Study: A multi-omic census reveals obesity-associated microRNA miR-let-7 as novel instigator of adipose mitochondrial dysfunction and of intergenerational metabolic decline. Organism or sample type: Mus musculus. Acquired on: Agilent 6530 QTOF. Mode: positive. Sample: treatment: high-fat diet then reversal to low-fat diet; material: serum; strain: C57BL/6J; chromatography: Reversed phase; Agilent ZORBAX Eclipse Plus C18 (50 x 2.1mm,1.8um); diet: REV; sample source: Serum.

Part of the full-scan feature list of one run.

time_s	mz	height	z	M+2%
400	434.337	9.0e2	-	-
400	526.293	7.9e2	-	-
400	122.091	1.2e3	-	-
400	395.254	9.4e2	-	-
400	269.209	8.0e2	-	-
400	145.110	7.9e2	-	-
401	458.279	9.1e2	-	-
401	351.217	8.8e2	-	-
401	333.204	8.6e2	-	-
401	339.251	7.1e2	-	-
401	285.203	9.7e2	-	-
401	508.265	7.0e2	-	-
401	293.185	1.0e3	-	-
401	158.151	7.0e2	-	-
402	521.334	2.3e3	-	-
402	468.420	1.5e3	1	-
402	121.170	7.7e2	-	-
402	367.237	7.0e2	-	-
402	542.322	2.3e3	-	-
402	121.139	1.4e3	-	-
402	205.152	7.6e2	-	-
402	590.321	1.8e3	1	-
402	542.329	1.6e3	-	-
402	502.295	1.2e3	-	-
403	191.179	4.2e3	1	-
403	297.242	2.3e3	-	-
403	135.116	1.1e3	-	-
403	486.433	8.6e2	-	-
403	353.213	3.5e3	1	-
403	227.125	1.9e3	-	-
403	122.094	1.2e3	-	-
403	443.301	9.5e2	-	-
403	455.313	8.9e2	-	-
403	182.188	8.2e2	-	-
403	158.155	7.2e2	-	-
403	340.359	1.2e3	-	-
403	422.326	8.5e2	-	-
404	170.098	1.3e3	-	-
404	217.105	1.3e3	-	-
404	478.294	9.7e2	-	-
404	253.218	7.4e2	-	-
404	376.304	1.9e3	1	-
404	286.203	9.4e2	-	-
404	226.951	8.5e2	-	-
404	381.262	2.7e3	1	-
404	337.107	2.2e3	-	-
404	395.258	1.1e3	-	-
404	482.325	1.1e3	-	-
405	395.253	1.3e3	-	-
405	353.338	8.6e2	-	-
405	746.447	8.5e2	1	-
405	674.503	7.5e2	1	-
405	323.163	2.6e3	1	-
405	1034.750	1.6e3	1	35
405	332.274	7.9e2	-	-
405	388.391	7.8e2	-	-
405	319.227	7.7e2	-	-
405	864.509	9.0e2	-	-
406	285.207	1.8e3	-	-
406	147.076	9.6e2	-	-
406	319.222	8.2e2	-	-
406	173.080	7.9e2	-	-
406	118.086	9.9e2	-	-
406	352.338	2.3e3	-	-
406	399.357	1.4e3	1	-
406	184.987	1.0e3	-	-
406	751.411	8.8e2	-	-
407	60.045	3.0e3	-	-
407	257.305	7.6e2	-	-
407	281.247	8.8e2	-	-
407	943.989	7.3e2	-	-
408	610.307	1.8e3	1	-
408	558.297	1.8e3	1	-
408	358.263	7.6e2	-	-
408	363.215	2.2e3	-	-
408	321.239	9.1e2	-	-
408	145.110	8.7e2	-	-
408	335.222	7.4e2	-	-
408	382.440	2.1e3	-	-
408	351.210	9.9e2	-	-
408	158.154	8.7e2	-	-
409	340.384	2.5e3	-	-
409	122.092	1.3e3	-	-
409	386.400	1.1e3	-	-
409	209.156	2.5e3	-	-
409	65.019	8.3e2	-	-
409	353.342	8.1e2	-	-
410	406.207	1.0e3	-	-
410	274.273	8.6e2	-	-
410	297.239	7.9e2	-	-
411	395.258	9.5e2	-	-
411	274.183	9.8e2	-	-
411	455.306	1.1e3	-	-
412	998.702	7.4e2	-	-
412	261.136	7.7e2	-	-
412	543.231	7.2e2	-	-
413	121.141	1.4e3	-	-
413	100.156	1.4e3	-	-
413	395.253	7.5e2	-	-
413	337.235	9.3e2	-	-
413	209.152	8.4e2	-	-
413	145.113	8.2e2	-	-
414	923.015	1.7e3	-	-
414	257.305	7.8e2	-	-
414	352.341	2.1e3	-	-
414	443.308	1.3e3	-	-
414	804.490	1.2e3	1	32
414	124.086	8.9e2	-	-
414	447.349	8.5e2	-	-
414	422.329	8.2e2	-	-
414	118.087	1.0e3	-	-
414	287.159	8.5e2	-	-
414	173.080	7.7e2	-	-
414	355.276	7.1e2	-	-
415	354.288	2.0e3	-	-
415	406.201	1.4e3	-	-
415	147.080	9.6e2	-	-
415	90.507	8.2e2	-	-
415	922.551	7.7e2	1	-
415	409.230	7.1e2	-	-
415	968.619	7.1e2	1	-
415	623.308	1.2e3	1	-
415	353.245	9.2e2	-	-
415	197.153	7.7e2	-	-
415	147.983	1.2e3	-	-
415	124.089	9.1e2	-	-
415	100.184	8.4e2	-	-
415	359.237	7.0e2	-	-
416	319.225	1.3e3	-	-
416	315.195	1.2e3	-	-
416	121.169	7.7e2	-	-
416	327.079	3.0e3	-	-
416	393.247	1.8e3	1	-
416	122.093	1.2e3	-	-
416	447.342	1.1e3	-	-
416	371.253	8.3e2	-	-
417	227.126	2.1e3	-	-
417	923.010	1.3e3	-	-
417	297.242	9.8e2	-	-
417	321.212	8.6e2	-	-
417	217.105	1.4e3	-	-
417	454.299	1.4e3	-	-
417	455.306	1.4e3	-	-
417	406.208	1.1e3	-	-
417	426.338	8.0e2	-	-
418	454.290	1.7e3	-	-
418	261.130	9.0e2	-	-
418	447.349	8.4e2	-	-
418	353.339	7.3e2	-	-
418	145.079	1.6e3	-	-
418	100.157	1.3e3	-	-
418	182.188	8.6e2	-	-
418	158.967	8.3e2	-	-
418	586.319	7.0e2	-	-
418	518.322	3.6e3	1	-
418	121.137	1.4e3	-	-
418	124.086	9.9e2	-	-
419	452.519	2.7e3	1	-
419	90.508	1.2e3	-	-
419	297.240	7.9e2	-	-
419	229.271	7.8e2	-	-
419	1013.671	7.2e2	-	-
420	493.147	3.4e3	1	-
420	325.227	2.5e3	-	-
420	555.318	2.0e3	-	-
420	387.220	1.3e3	-	-
420	367.241	1.2e3	-	-
420	997.691	1.0e3	-	-
420	305.130	9.5e2	-	-
420	326.225	7.1e2	-	-
420	59.061	1.7e3	-	-
420	707.461	1.0e3	-	-
420	519.317	8.8e2	-	-
420	568.339	8.1e2	-	-
420	1020.766	7.1e2	-	-
421	568.330	7.2e2	-	-
421	546.360	1.9e3	1	-
421	414.433	1.1e3	-	-
421	238.183	1.1e3	-	-
421	100.182	7.7e2	-	-
422	221.154	1.7e3	-	-
422	340.361	1.4e3	-	-
422	341.280	7.0e2	-	-
422	103.131	8.3e2	-	-
422	116.106	7.9e2	-	-
422	501.170	1.0e3	-	-
422	147.984	7.9e2	-	-
422	118.086	7.6e2	-	-
423	485.193	1.6e3	-	-
423	182.190	1.2e3	-	-
423	862.534	1.4e3	-	-
424	480.234	1.2e3	-	-
424	831.429	7.0e2	-	-
424	859.600	2.7e3	-	-
424	420.540	1.1e3	-	-
424	337.230	1.0e3	-	-
424	178.121	7.6e2	-	-
424	458.277	1.5e3	-	-
424	501.162	1.0e3	-	-
424	257.303	7.5e2	-	-
424	341.278	7.3e2	-	-
424	297.240	7.0e2	-	-
425	422.321	1.3e3	-	-
425	396.329	8.7e2	-	-
425	331.212	7.0e2	-	-
425	228.269	3.0e3	-	-
425	145.080	1.5e3	-	-
425	417.297	1.4e3	-	-
425	291.251	1.3e3	-	-
425	114.070	1.1e3	-	-
425	186.981	1.0e3	-	-
425	195.122	8.0e2	-	-
425	294.177	7.7e2	-	-
425	426.304	7.3e2	-	-
426	313.236	4.1e3	-	-
426	457.273	4.1e3	-	-
426	357.262	2.8e3	1	-
426	335.277	1.6e3	-	-
426	340.359	1.5e3	-	-
426	422.327	1.2e3	-	-
426	147.984	9.7e2	-	-
426	271.159	7.1e2	-	-
426	480.242	1.3e3	-	-
426	158.963	8.2e2	-	-
426	901.427	8.2e2	-	-
426	373.237	7.5e2	-	-
426	158.153	7.1e2	-	-
426	308.280	3.0e3	1	-
426	143.959	8.4e2	-	-
427	150.026	8.1e2	-	-
427	1013.662	7.9e2	-	-
427	678.462	7.1e2	-	-
427	899.443	1.2e3	-	-
428	654.295	1.2e3	-	-
428	587.310	1.0e3	-	-
428	209.153	7.6e2	-	-
428	274.273	8.9e2	-	-
428	534.294	1.9e3	1	19
429	365.133	1.7e3	-	-
429	261.133	8.7e2	-	-
429	586.313	2.5e3	-	-
429	353.334	8.2e2	-	-
430	258.244	1.2e3	-	-
430	368.429	9.2e2	-	-
430	195.126	8.0e2	-	-
430	330.263	2.4e3	-	-
430	417.300	1.7e3	-	-
430	351.196	1.3e3	-	-
430	122.094	1.2e3	-	-
430	443.310	1.2e3	-	-
430	901.438	1.2e3	-	-
430	124.085	1.0e3	-	-
430	459.274	1.0e3	-	-
430	501.158	7.5e2	-	-
431	998.692	7.3e2	-	-
431	810.559	7.3e2	-	-
431	261.136	8.7e2	-	-
431	544.333	8.4e2	-	-
431	1038.635	6.9e2	-	-
431	308.280	1.3e3	-	-
431	440.352	8.7e2	-	-
432	422.323	1.5e3	-	-
432	831.416	1.3e3	1	-
432	368.419	9.3e2	-	-
432	293.173	2.6e3	-	-
432	443.304	1.7e3	-	-
432	340.359	1.6e3	-	-
432	455.309	1.1e3	-	-
432	147.077	7.3e2	-	-
432	399.252	1.8e3	-	-
432	920.569	1.2e3	1	-
432	116.106	8.5e2	-	-
432	544.345	8.5e2	-	-
432	925.527	7.7e2	-	-
432	136.046	7.2e2	-	-
432	281.247	7.0e2	-	-
433	422.329	1.0e3	-	-
433	124.088	1.0e3	-	-
433	276.168	9.9e2	-	-
433	485.190	1.3e3	1	-
433	923.013	1.1e3	-	-
434	485.195	1.2e3	1	-
434	528.407	1.0e3	-	-
434	391.286	9.1e2	-	-
434	484.380	1.4e3	-	-
434	405.294	8.8e2	-	-
434	861.606	9.9e2	-	-
435	406.203	1.4e3	-	-
435	445.312	1.4e3	-	-
435	902.423	9.2e2	1	-
435	257.304	8.0e2	-	-
435	294.176	7.5e2	-	-
435	444.323	1.2e3	-	-
435	276.165	8.1e2	-	-
435	440.356	2.7e3	-	-
435	406.277	1.9e3	-	-
435	185.082	1.6e3	-	-
435	743.417	1.2e3	1	-
435	129.018	1.1e3	-	-
435	178.123	9.4e2	-	-
436	396.332	2.5e3	-	-
436	313.235	2.2e3	-	-
436	501.163	9.9e2	-	-
436	271.151	8.3e2	-	-
436	902.410	7.3e2	1	-
436	328.384	7.2e2	-	-
436	352.322	2.0e3	-	-
436	308.276	1.4e3	-	-
436	308.281	1.6e3	-	-
436	291.254	1.1e3	-	-
436	997.690	8.0e2	1	-
437	357.262	2.0e3	-	-
437	158.153	1.1e3	-	-
437	227.125	2.9e3	-	-
437	217.105	1.9e3	-	-
437	114.067	1.5e3	-	-
437	261.131	1.4e3	-	-
437	143.958	1.1e3	-	-
437	195.122	7.7e2	-	-
437	99.969	6.9e2	-	-
438	184.985	2.7e3	-	-
438	143.961	9.9e2	-	-
438	118.087	9.7e2	-	-
438	319.222	8.8e2	-	-
438	243.136	7.6e2	-	-
438	147.108	7.4e2	-	-
438	122.095	1.6e3	-	-
438	103.131	1.1e3	-	-
438	273.165	7.7e2	-	-
438	205.085	3.9e3	-	-
438	410.345	1.1e3	-	-
438	150.026	1.1e3	-	-
438	100.184	9.4e2	-	-
438	415.297	8.8e2	-	-
438	178.120	7.0e2	-	-
439	205.088	3.8e3	-	-
439	100.156	1.5e3	-	-
439	301.145	1.0e3	-	-
439	341.280	7.5e2	-	-
439	447.345	1.6e3	-	-
439	371.275	1.3e3	-	-
439	501.165	8.8e2	-	-
439	294.180	8.0e2	-	-
439	104.189	7.4e2	-	-
439	283.154	7.3e2	-	-
440	923.006	9.5e2	-	-
440	276.168	8.1e2	-	-
440	678.466	7.9e2	-	-
440	228.268	3.3e3	1	-
440	917.393	1.2e3	1	-
440	327.246	8.1e2	-	-
440	371.282	1.5e3	-	-
440	405.300	8.4e2	-	-
441	275.165	3.9e3	-	-
441	342.372	1.5e3	1	-
441	497.346	1.2e3	-	-
441	455.305	1.2e3	-	-
441	135.003	8.2e2	-	-
441	391.289	8.2e2	-	-
442	158.962	1.2e3	-	-
442	150.024	1.1e3	-	-
442	64.081	8.4e2	-	-
442	923.013	1.0e3	-	-
442	339.272	8.3e2	-	-
442	90.977	2.5e3	-	-
442	458.276	1.5e3	-	-
442	352.339	1.3e3	-	-
442	861.614	1.1e3	-	-
442	294.183	9.8e2	-	-
443	226.952	2.4e3	-	-
443	979.605	8.1e2	-	-
443	147.078	7.0e2	-	-
443	896.467	1.3e3	1	-
443	917.401	1.3e3	-	-
443	901.422	3.2e3	1	23
444	257.304	8.3e2	-	-
444	147.984	8.2e2	-	-
444	978.610	1.0e3	-	-
444	128.152	7.1e2	-	-
444	417.297	1.5e3	-	-
444	319.219	1.0e3	-	-
444	497.339	9.4e2	-	-
444	186.980	7.5e2	-	-
445	229.271	7.7e2	-	-
445	124.088	7.5e2	-	-
445	501.158	8.8e2	-	-
445	340.357	1.9e3	-	-
445	369.127	1.8e3	-	-
445	178.120	9.4e2	-	-
445	459.276	8.5e2	-	-
445	145.114	7.3e2	-	-
446	294.177	8.4e2	-	-
446	371.275	7.0e2	-	-
446	428.300	7.0e2	-	-
446	366.321	8.0e2	-	-
447	447.347	1.5e3	1	-
447	898.612	1.3e3	-	-
447	480.237	1.3e3	-	-
447	383.208	1.1e3	-	-
447	158.965	9.3e2	-	-
